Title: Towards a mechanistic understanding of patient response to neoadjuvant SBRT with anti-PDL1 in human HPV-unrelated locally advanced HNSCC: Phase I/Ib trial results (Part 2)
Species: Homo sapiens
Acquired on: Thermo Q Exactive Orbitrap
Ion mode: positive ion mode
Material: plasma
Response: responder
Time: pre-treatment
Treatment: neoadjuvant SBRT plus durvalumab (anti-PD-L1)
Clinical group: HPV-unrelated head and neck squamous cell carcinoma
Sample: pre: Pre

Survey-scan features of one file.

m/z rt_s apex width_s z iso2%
153.998 16 1.6e4 3 - -
297.861 16 2.2e4 9 - -
129.054 16 2.1e4 7 - -
254.050 16 2.1e4 8 - -
83.038 17 2.1e4 14 - -
112.076 17 2.0e4 5 - -
200.012 17 2.0e4 2 - -
215.010 17 1.9e4 9 - -
135.117 17 2.6e4 18 - -
213.185 17 1.9e4 8 - -
86.079 17 1.8e4 3 - -
96.515 17 2.3e4 9 - -
217.954 17 2.0e4 7 - -
84.960 17 2.0e4 11 - -
324.883 17 1.8e4 3 - -
227.200 18 2.5e4 17 - -
166.004 18 2.4e4 17 - -
85.028 18 2.4e4 5 - -
195.138 18 2.2e4 10 - -
213.023 18 1.8e4 2 - -
110.060 18 1.7e4 4 - -
119.014 18 2.2e4 3 - -
114.967 18 2.1e4 11 - -
209.028 18 1.8e4 2 - -
121.971 19 1.9e4 6 - -
137.079 19 1.6e4 3 - -
151.075 20 2.4e4 15 - -
123.080 20 2.4e4 25 - -
183.138 20 2.3e4 8 - -
138.980 20 2.1e4 3 - -
211.044 20 1.8e4 4 - -
125.038 21 1.7e4 4 - -
161.003 21 2.7e4 29 - -
271.227 21 1.7e4 2 - -
236.957 21 1.5e4 3 - -
99.014 22 5.9e4 6 - -
252.174 22 2.3e4 21 - -
138.480 22 3.3e4 17 - -
155.070 22 2.3e4 23 - -
153.937 22 2.1e4 12 - -
209.154 23 2.0e4 12 - -
206.988 23 1.9e4 4 - -
131.070 23 1.8e4 3 - -
213.024 23 1.7e4 3 - -
122.547 23 9.6e4 3 - -
105.110 23 1.9e4 7 - -
151.937 23 1.8e4 6 - -
173.081 23 1.7e4 3 - -
124.978 23 1.6e4 7 - -
173.080 23 2.1e4 10 - -
342.015 23 1.8e4 3 - -
156.997 24 2.4e4 4 - -
129.053 24 2.0e4 3 - -
253.070 24 2.1e4 2 - -
101.011 25 2.9e4 3 - -
204.989 25 2.4e4 20 - -
221.994 25 2.0e4 5 - -
202.012 25 1.8e4 4 - -
156.102 25 1.6e4 4 - -
112.520 25 7.7e4 25 - -
91.050 25 2.3e4 20 - -
143.107 25 2.3e4 18 - -
217.954 25 2.3e4 6 - -
76.076 25 2.2e4 6 - -
115.039 25 2.0e4 9 - -
96.515 25 2.1e4 5 - -
112.076 26 2.2e4 11 - -
200.991 26 2.2e4 6 - -
101.011 26 3.0e4 4 - -
229.011 26 2.4e4 8 - -
134.081 26 2.2e4 12 - -
129.054 27 2.0e4 5 - -
122.096 27 2.3e4 5 - -
206.988 28 2.1e4 6 - -
237.020 28 1.9e4 4 - -
99.014 29 6.1e4 4 - -
235.169 29 2.5e4 6 - -
202.974 29 2.4e4 7 - -
162.002 29 2.3e4 14 - -
126.091 29 2.3e4 11 - -
168.123 29 2.2e4 7 - -
211.044 29 2.2e4 7 - -
174.112 29 2.1e4 9 - -
177.956 29 1.9e4 3 - -
236.957 29 1.8e4 4 - -
123.117 29 2.1e4 8 - -
157.948 30 2.7e4 17 - -
250.147 30 2.4e4 13 - -
173.080 30 2.3e4 7 - -
324.883 30 2.3e4 3 - -
125.060 30 2.3e4 16 - -
165.091 30 2.2e4 4 - -
295.896 30 2.1e4 5 - -
200.991 30 2.1e4 3 - -
110.060 30 1.8e4 10 - -
101.011 30 2.4e4 5 - -
85.028 30 2.2e4 12 - -
303.883 31 2.7e4 17 - -
253.070 31 2.7e4 6 - -
159.006 31 2.6e4 30 - -
161.128 31 2.6e4 3 - -
207.985 31 2.5e4 18 - -
208.029 31 2.4e4 18 - -
137.964 31 2.4e4 6 - -
241.216 31 2.3e4 18 - -
84.960 31 2.3e4 4 - -
297.861 31 2.2e4 5 - -
323.885 31 2.2e4 3 - -
306.891 31 2.2e4 13 - -
146.961 31 2.0e4 4 - -
173.030 31 2.0e4 3 - -
156.102 31 2.0e4 4 - -
202.012 31 2.0e4 4 - -
201.991 31 1.9e4 7 - -
213.024 31 1.9e4 3 - -
157.974 31 1.9e4 6 - -
155.003 31 2.7e4 8 - -
159.084 31 2.1e4 15 - -
166.999 31 1.8e4 6 - -
99.014 31 6.7e4 2 - -
135.117 31 1.9e4 8 - -
209.028 32 2.1e4 12 - -
185.154 32 2.1e4 8 - -
254.050 32 2.1e4 3 - -
69.070 32 2.0e4 16 - -
227.200 32 1.9e4 2 - -
135.102 32 1.8e4 2 - -
173.117 32 1.7e4 6 - -
234.170 32 2.8e4 13 - -
96.515 32 2.3e4 3 - -
250.941 32 2.3e4 8 - -
134.081 32 1.9e4 2 - -
97.065 33 2.5e4 5 - -
167.963 34 2.2e5 1 - -
180.950 34 2.2e5 1 - -
182.947 34 2.2e5 1 - -
171.959 34 1.0e5 1 - -
99.014 34 8.7e4 2 - -
271.916 34 2.4e5 1 - -
153.948 34 2.4e5 2 - -
198.010 34 2.1e5 3 - -
273.916 34 1.5e5 3 - -
279.924 34 2.4e5 3 - -
251.929 34 1.5e5 3 - -
136.062 34 1.2e5 2 - -
314.943 34 1.1e5 3 - -
200.007 34 1.0e5 2 - -
225.029 34 8.7e4 1 - -
416.900 34 8.2e4 1 - -
108.067 34 8.0e4 1 - -
292.925 34 6.1e4 2 - -
260.924 35 1.7e5 3 - -
177.957 35 5.9e4 2 - -
159.017 35 3.1e5 2 - -
359.895 35 2.2e5 2 - -
231.971 35 1.4e5 2 - -
400.922 35 1.3e5 2 - -
204.888 35 1.0e5 3 - -
283.992 35 2.9e5 2 - -
184.003 35 2.8e5 3 - -
315.941 35 2.5e5 3 - -
263.925 35 2.4e5 3 - -
256.984 35 1.8e5 2 - -
394.973 35 1.7e5 2 - -
231.935 35 1.6e5 2 - -
371.957 35 1.6e5 2 - -
235.952 35 1.6e5 2 - -
249.945 35 1.5e5 2 - -
168.025 35 1.4e5 2 - -
361.892 35 1.4e5 2 - -
309.974 35 1.3e5 1 - -
177.007 35 1.1e5 2 - -
325.019 35 1.1e5 2 - -
136.001 35 1.0e5 1 - -
174.995 35 9.8e4 2 - -
258.943 35 9.5e4 3 - -
448.827 35 7.0e4 1 - -
254.986 36 3.1e5 2 - -
247.948 36 2.9e5 2 - -
218.984 36 2.7e5 3 - -
92.541 36 2.4e5 2 - -
117.990 36 2.1e5 2 - -
299.963 36 1.8e5 2 - -
161.014 36 1.8e5 2 - -
387.934 36 1.6e5 2 - -
170.041 36 1.5e5 3 - -
263.946 36 1.1e5 3 - -
119.988 36 1.0e5 2 - -
108.536 36 1.0e5 3 - -
195.062 36 1.0e5 2 - -
330.930 36 8.3e4 2 - -
136.008 36 2.6e5 3 - -
229.937 36 2.5e5 3 - -
499.882 36 2.5e5 3 - -
89.545 36 2.4e5 3 - -
442.877 36 2.1e5 2 - -
142.035 36 1.6e5 2 - -
105.021 36 1.4e5 2 - -
72.028 36 1.4e5 3 - -
244.085 36 1.3e5 3 - -
